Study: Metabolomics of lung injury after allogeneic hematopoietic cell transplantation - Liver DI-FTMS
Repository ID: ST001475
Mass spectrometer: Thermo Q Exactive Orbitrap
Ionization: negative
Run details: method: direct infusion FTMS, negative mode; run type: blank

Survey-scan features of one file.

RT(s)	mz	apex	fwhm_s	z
508	1188.723	5.3e4	38	-
508	1210.805	4.9e4	308	-
508	1276.797	4.4e4	308	-
508	1344.707	4.4e4	292	-
508	1356.804	4.1e4	270	-
508	1408.723	3.4e4	167	-
508	202.080	3.3e4	81	-
508	466.959	3.2e4	27	-
508	1190.818	3.0e4	22	-
508	1196.828	2.8e4	86	-
508	1160.826	2.8e4	54	-
513	174.533	6.9e4	308	-
513	170.755	5.3e4	308	-
519	498.965	3.5e4	22	-
519	660.940	2.9e4	22	-
524	217.066	5.2e5	33	1
524	328.968	2.4e5	319	-
524	250.976	1.0e5	319	-
524	219.082	9.2e4	16	-
524	332.980	7.5e4	16	-
524	735.757	6.0e4	324	-
524	733.760	5.9e4	330	-
524	516.956	5.5e4	324	-
524	184.984	4.3e4	65	-
535	198.032	3.7e2	70	-
541	1201.737	5.0e2	35	-
541	1413.878	3.7e2	47	-
547	217.066	9.0e4	41	-
547	219.073	9.6e2	41	-
547	1201.545	7.5e2	35	-
547	1201.726	6.9e2	35	-
547	1201.516	4.1e2	35	-
547	455.097	3.1e2	35	-
547	760.933	2.9e2	65	-
553	203.086	2.2e3	41	1
553	201.961	5.2e2	59	-
553	714.786	3.3e2	35	-
553	625.848	3.1e2	41	-
553	859.774	2.6e2	35	-
559	1201.440	6.7e2	29	-
